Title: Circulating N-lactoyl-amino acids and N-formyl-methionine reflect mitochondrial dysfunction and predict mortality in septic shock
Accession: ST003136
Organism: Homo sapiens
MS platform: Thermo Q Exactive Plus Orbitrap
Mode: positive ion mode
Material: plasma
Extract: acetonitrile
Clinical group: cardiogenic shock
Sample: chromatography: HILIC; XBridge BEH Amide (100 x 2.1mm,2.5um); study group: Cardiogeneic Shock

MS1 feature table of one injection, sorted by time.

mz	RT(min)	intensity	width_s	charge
131.060	2.15	2.1e5	16	-
204.090	2.15	1.3e5	11	-
212.118	2.15	1.1e5	16	-
138.091	2.15	1.1e5	12	-
119.053	2.15	7.7e4	10	-
522.223	2.15	7.6e4	31	-
155.081	2.15	5.8e4	7	-
200.128	2.15	5.8e4	18	-
480.345	2.17	3.6e5	25	1
98.060	2.17	3.1e5	16	-
153.058	2.17	2.3e5	18	-
195.113	2.17	9.2e4	13	-
105.037	2.17	8.8e4	10	-
232.080	2.17	6.7e4	8	-
164.074	2.19	1.3e6	6	1
104.071	2.19	9.7e5	7	1
130.159	2.19	7.4e5	6	-
423.275	2.19	3.3e5	19	-
128.071	2.19	1.5e5	16	-
220.060	2.19	1.3e5	13	-
550.387	2.19	1.2e5	23	-
335.222	2.19	1.2e5	20	-
478.328	2.19	1.2e5	17	-
548.371	2.19	1.1e5	26	-
653.414	2.19	9.2e4	19	-
135.047	2.19	6.9e4	12	-
502.327	2.19	5.8e4	18	-
149.063	2.19	5.6e4	12	-
159.113	2.19	5.4e4	19	-
504.308	2.19	5.3e4	7	-
194.104	2.21	4.1e5	11	-
357.236	2.21	3.2e5	19	2
99.044	2.21	2.7e5	12	-
123.047	2.21	2.4e5	10	-
570.356	2.21	1.9e5	26	1
511.829	2.21	1.4e5	22	-
71.049	2.21	1.1e5	8	-
478.197	2.21	1.0e5	34	-
110.060	2.21	1.0e5	16	-
90.037	2.21	9.7e4	7	-
209.132	2.21	8.6e4	10	-
572.370	2.21	7.5e4	22	-
229.155	2.21	7.3e4	18	-
87.044	2.21	5.5e4	5	-
466.329	2.21	5.4e4	6	-
126.895	2.21	5.3e4	12	-
194.092	2.23	1.2e5	10	-
133.086	2.23	1.1e5	25	-
108.048	2.23	7.1e4	7	-
251.128	2.23	5.8e4	20	-
167.074	2.25	2.9e5	12	-
379.249	2.25	2.9e5	20	-
598.290	2.25	1.7e5	39	-
211.108	2.25	1.4e5	11	-
305.124	2.25	1.2e5	18	-
146.063	2.25	1.2e5	10	-
317.150	2.25	1.0e5	26	-
364.248	2.25	8.6e4	16	-
134.081	2.25	6.6e4	8	-
228.077	2.25	6.2e4	10	-
340.248	2.27	1.4e6	25	1
130.159	2.27	1.1e6	10	1
546.355	2.27	8.4e5	26	1
169.097	2.27	5.1e5	17	1
496.378	2.27	4.1e5	22	-
154.063	2.27	3.9e5	16	1
658.287	2.27	3.1e5	24	1
483.327	2.27	2.1e5	20	-
469.312	2.27	2.0e5	20	-
196.060	2.27	1.7e5	17	-
496.370	2.27	1.6e5	25	1
85.028	2.27	1.6e5	16	-
566.321	2.27	1.5e5	17	-
121.028	2.27	1.3e5	18	-
740.463	2.27	1.2e5	22	-
582.423	2.27	1.2e5	7	-
352.165	2.27	1.1e5	25	-
527.380	2.27	8.9e4	26	-
621.392	2.27	8.8e4	18	-
784.489	2.27	8.2e4	19	-
186.056	2.27	7.0e4	11	-
93.021	2.27	5.9e4	71	-
509.344	2.27	5.7e4	10	-
510.355	2.29	7.1e5	23	-
533.341	2.29	1.7e5	22	-
416.336	2.29	1.6e5	19	1
555.353	2.29	1.6e5	20	-
580.409	2.29	1.6e5	10	1
489.816	2.29	1.3e5	22	-
560.312	2.29	1.3e5	8	-
599.380	2.29	1.0e5	17	2
528.309	2.29	1.0e5	16	-
496.399	2.29	8.4e4	16	-
993.677	2.29	7.4e4	14	-
97.040	2.29	6.4e4	65	-
444.369	2.29	6.0e4	14	-
228.232	2.29	5.4e4	30	-
112.076	2.29	5.3e4	13	-
295.122	2.29	5.3e4	11	-
130.086	2.31	1.1e6	12	1
153.074	2.31	3.3e5	8	-
173.078	2.31	2.6e5	11	-
104.107	2.31	2.5e5	19	-
442.353	2.31	1.6e5	23	1
496.291	2.31	1.3e5	26	-
104.992	2.31	1.2e5	33	-
438.298	2.31	9.8e4	24	-
153.044	2.31	7.4e4	14	-
153.079	2.31	6.5e4	14	-
230.175	2.31	5.7e4	14	-
178.036	2.31	5.3e4	29	-
542.322	2.33	9.8e5	20	1
597.287	2.33	5.9e5	41	-
508.376	2.33	4.0e5	24	-
412.306	2.33	3.6e5	28	-
445.288	2.33	3.1e5	22	2
578.391	2.33	2.5e5	11	1
423.776	2.33	1.3e5	23	-
508.340	2.33	1.2e5	28	-
577.366	2.33	1.2e5	18	-
314.214	2.33	9.6e4	24	-
440.337	2.33	9.4e4	22	-
615.244	2.33	9.3e4	28	-
92.049	2.33	7.4e4	11	-
331.267	2.33	7.2e4	17	-
82.053	2.33	5.9e4	65	-
328.248	2.35	1.4e6	25	1
177.066	2.35	8.9e5	12	1
338.232	2.35	8.5e5	24	-
526.293	2.35	8.0e5	23	1
554.393	2.35	7.9e5	12	1
259.176	2.35	6.8e5	11	1
495.327	2.35	6.3e5	22	-
124.076	2.35	5.3e5	12	1
991.672	2.35	4.1e5	18	1
482.360	2.35	4.0e5	23	1
479.296	2.35	2.9e5	23	-
414.321	2.35	2.5e5	20	1
467.301	2.35	2.3e5	23	2
123.092	2.35	2.1e5	12	-
558.295	2.35	2.0e5	11	1
108.044	2.35	2.0e5	13	-
127.087	2.35	1.9e5	13	-
311.069	2.35	1.4e5	14	-
455.296	2.35	1.4e5	23	-
497.381	2.35	1.1e5	20	-
600.282	2.35	1.1e5	22	-
124.083	2.35	8.9e4	25	-
314.252	2.35	8.1e4	21	-
410.290	2.35	7.7e4	29	-
241.093	2.35	7.6e4	12	-
599.285	2.35	6.2e4	29	-
548.275	2.35	6.2e4	18	-
116.071	2.37	1.2e6	7	-
502.292	2.37	1.0e6	23	1
482.324	2.37	8.0e5	23	-
534.296	2.37	6.8e5	13	1
480.309	2.37	5.6e5	23	1
151.061	2.37	5.1e5	12	1
246.181	2.37	4.4e5	12	1
489.314	2.37	2.9e5	17	1
223.105	2.37	2.8e5	18	-
141.102	2.37	1.5e5	12	-
191.022	2.37	1.4e5	13	-
162.055	2.37	8.1e4	15	-
102.055	2.37	8.1e4	30	-
223.119	2.37	7.0e4	11	-
212.165	2.37	6.0e4	17	-
665.419	2.37	5.3e4	9	-
468.308	2.39	7.4e5	20	-
387.293	2.39	2.1e5	30	-
516.305	2.39	1.6e5	12	1
263.114	2.39	1.3e5	12	-
119.086	2.39	1.1e5	16	-
555.855	2.39	8.1e4	17	-
392.288	2.39	5.8e4	23	-
235.174	2.39	5.6e4	10	-
478.293	2.41	1.1e6	24	-
454.293	2.41	5.2e5	25	-
416.316	2.41	4.7e5	30	-
403.259	2.41	4.7e5	15	1
360.101	2.41	2.8e5	24	1
269.059	2.41	2.0e5	14	-
511.327	2.41	1.8e5	22	-
274.183	2.41	1.7e5	21	-
194.081	2.41	1.7e5	14	-
339.236	2.41	1.6e5	24	-
540.366	2.41	1.1e5	27	1
462.202	2.41	1.1e5	32	-
251.077	2.41	9.9e4	9	-
533.842	2.41	9.4e4	19	-
289.141	2.41	9.1e4	15	-
176.071	2.41	8.0e4	14	-
94.065	2.41	7.5e4	17	-
333.051	2.41	6.8e4	10	-
461.312	2.41	6.8e4	15	-
147.077	2.41	6.8e4	10	-
643.406	2.41	6.0e4	11	-
339.134	2.41	6.0e4	11	-
205.072	2.41	5.5e4	11	-
574.317	2.41	5.5e4	31	-
358.143	2.41	5.4e4	12	-
279.170	2.41	5.3e4	13	-
157.097	2.43	8.2e5	7	1
142.086	2.43	4.0e5	9	-
115.087	2.43	2.3e5	9	-
313.085	2.43	1.6e5	13	-
185.082	2.43	1.4e5	23	-
85.028	2.43	1.4e5	16	-
84.044	2.43	1.3e5	95	-
212.074	2.43	1.1e5	12	-
504.307	2.43	1.0e5	13	-
524.275	2.43	1.0e5	13	-
168.113	2.43	9.8e4	13	-
413.309	2.43	9.2e4	31	-
577.868	2.43	9.1e4	20	-
148.097	2.43	9.0e4	8	-
95.024	2.43	8.4e4	9	-
112.051	2.43	8.3e4	9	-
134.081	2.43	7.5e4	6	-
137.046	2.43	7.1e4	9	-
220.085	2.43	6.8e4	7	-
490.291	2.43	6.7e4	18	-
232.085	2.43	6.3e4	12	-
317.088	2.43	6.1e4	10	-
736.402	2.43	5.9e4	7	-
319.129	2.43	5.7e4	18	-
452.277	2.43	5.5e4	22	-
328.034	2.45	4.1e5	23	1
182.079	2.45	3.6e5	11	-
168.066	2.45	2.6e5	12	-
145.097	2.45	2.4e5	11	-
109.032	2.45	1.9e5	6	-
129.066	2.45	1.5e5	9	-
500.275	2.45	1.2e5	16	-
476.276	2.45	8.8e4	21	-
335.067	2.45	6.4e4	15	-
284.139	2.45	5.7e4	16	-
240.024	2.45	5.5e4	6	-
304.034	2.45	5.4e4	23	-
129.102	2.47	7.7e4	9	-
179.079	2.51	1.7e5	12	-
150.055	2.51	1.7e5	13	-
96.044	2.53	1.8e5	13	-
302.233	2.55	5.7e5	22	1
384.274	2.55	4.2e5	28	1
167.079	2.55	4.0e5	10	1
336.217	2.55	3.2e5	21	1
388.306	2.55	3.2e5	28	1
228.069	2.55	2.6e5	19	-
253.070	2.55	1.8e5	18	-
301.126	2.55	6.0e4	11	-
120.081	2.55	5.6e4	29	-
166.086	2.55	5.4e4	58	-
386.290	2.57	7.9e5	30	-
261.098	2.57	2.5e5	12	1
257.099	2.57	1.4e5	17	-
208.097	2.57	8.0e4	23	-
121.067	2.57	6.8e4	7	-
102.066	2.59	9.2e5	12	1
111.020	2.59	1.9e5	10	-
112.018	2.59	8.4e4	8	-
184.097	2.59	7.4e4	11	-
170.025	2.59	6.2e4	10	-
234.043	2.61	2.0e5	13	-
122.069	2.61	1.6e5	10	-
382.259	2.61	8.0e4	28	-
534.331	2.61	7.9e4	27	-
83.022	2.61	6.7e4	10	-
137.060	2.61	6.0e4	12	-
232.064	2.64	4.6e5	15	1
188.014	2.64	2.3e5	10	-
195.116	2.64	1.3e5	11	-
510.354	2.64	7.4e4	13	1
154.086	2.64	7.0e4	21	-
191.017	2.64	6.2e4	11	-
108.042	2.64	6.1e4	10	-
208.154	2.64	5.5e4	11	-
98.060	2.66	3.1e5	12	1
180.088	2.66	1.9e5	11	-
330.227	2.66	1.6e5	22	-
113.071	2.66	1.5e5	12	-
90.037	2.66	1.5e5	12	-
132.048	2.66	1.3e5	12	-
248.168	2.66	8.1e4	22	-
108.048	2.66	7.7e4	11	-
321.091	2.66	7.6e4	8	-
254.046	2.66	7.0e4	13	-
198.076	2.66	6.0e4	12	-
186.056	2.66	6.0e4	8	-
550.290	2.66	5.6e4	29	-
480.278	2.66	5.5e4	28	-
286.090	2.66	5.4e4	15	-
211.119	2.68	1.3e5	12	-
167.093	2.70	4.5e5	12	1
208.111	2.70	1.1e5	12	-
533.325	2.72	5.0e5	30	-
85.028	2.72	1.8e5	9	-
228.077	2.72	1.3e5	13	-
291.253	2.72	9.0e4	10	-
139.050	2.72	8.9e4	12	-
107.967	2.72	7.9e4	27	-
414.300	2.74	8.6e5	33	-
300.217	2.74	3.6e5	21	1
245.095	2.74	1.4e5	12	1
267.077	2.74	1.4e5	12	-
494.285	2.74	1.3e5	29	-
291.222	2.74	1.2e5	20	-
272.169	2.74	9.5e4	28	-
498.288	2.74	7.6e4	28	-
335.026	2.74	7.0e4	29	-
288.204	2.74	6.5e4	19	-
526.264	2.74	5.8e4	38	-
218.007	2.74	5.7e4	22	-
283.051	2.74	5.5e4	10	-
512.335	2.76	9.6e5	30	1
168.063	2.76	5.0e5	10	1
142.061	2.76	4.3e5	12	1
333.028	2.76	1.6e5	28	-
128.954	2.76	8.7e4	12	-
204.134	2.78	1.4e6	10	1
235.119	2.78	2.6e5	13	-
84.081	2.78	1.3e5	13	-
184.037	2.78	1.1e5	10	-
199.108	2.78	5.5e4	13	-
271.165	2.84	7.1e5	28	-
212.103	2.84	1.3e5	12	-
154.097	2.84	1.1e5	12	-
189.056	2.84	8.1e4	12	-
303.170	2.84	6.9e4	30	-
153.058	2.84	6.6e4	12	-
137.046	2.84	6.2e4	12	-
167.074	2.86	2.8e5	11	1
312.208	2.86	2.0e5	26	-
85.028	2.86	1.7e5	6	-
137.032	2.86	1.5e5	10	-
647.974	2.86	1.2e5	23	-
234.085	2.86	1.1e5	11	-
535.319	2.86	8.5e4	30	-
198.062	2.86	7.6e4	11	-
310.183	2.86	6.9e4	26	-
262.144	2.86	5.4e4	12	-
135.997	2.88	7.8e4	10	-
140.082	2.90	5.5e5	13	1
467.348	2.90	3.1e5	30	1
240.003	2.90	2.1e5	21	1
115.050	2.90	2.1e5	11	-
495.379	2.90	1.3e5	13	-
105.066	2.90	9.6e4	10	-
524.073	2.90	6.1e4	26	-
292.085	2.90	5.9e4	12	-
419.061	2.90	5.7e4	18	-
358.259	2.92	5.8e5	24	1
151.061	2.92	5.6e5	4	-
360.274	2.92	4.8e5	26	1
403.087	2.92	3.0e5	19	1
488.277	2.92	2.1e5	32	1
534.315	2.92	1.8e5	30	-
538.281	2.92	1.1e5	28	1
309.121	2.92	9.2e4	26	-
247.108	2.92	7.6e4	27	-
132.987	2.92	6.9e4	12	-
317.150	2.92	6.7e4	29	-
432.311	2.94	1.4e6	32	1
472.303	2.94	1.0e6	30	1
171.149	2.94	1.0e6	10	1
293.147	2.94	5.1e5	26	1
585.269	2.94	2.1e5	15	1
186.112	2.94	7.4e4	24	-
181.053	2.94	5.8e4	12	-
139.988	2.94	5.6e4	26	-
479.229	2.96	4.1e5	21	1
273.095	2.96	3.8e5	10	1
166.072	2.96	2.7e5	10	-
415.304	2.96	2.3e5	32	-
125.071	2.96	1.9e5	27	-
143.082	2.96	1.9e5	12	-
194.085	2.96	8.6e4	9	-
508.375	2.96	7.6e4	12	-
188.054	2.96	7.2e4	10	-
321.120	2.96	5.7e4	20	-
289.069	2.96	5.3e4	12	-
122.081	2.98	3.4e5	25	-
359.124	2.98	1.2e5	22	-
195.077	2.98	1.2e5	19	-
120.044	2.98	1.1e5	16	-
215.070	2.98	7.4e4	7	-
268.139	2.98	7.0e4	11	-
162.058	2.98	5.9e4	23	-
386.124	2.98	5.6e4	20	-
470.288	2.98	5.3e4	30	-
308.085	3.00	1.3e6	10	1
154.061	3.00	1.2e6	11	1
283.104	3.00	9.2e5	11	1
286.104	3.00	8.8e5	11	1
324.059	3.00	7.7e5	11	1
321.060	3.00	6.9e5	11	1
137.071	3.00	6.6e5	26	1
341.157	3.00	3.7e5	10	1
112.051	3.00	3.6e5	12	-
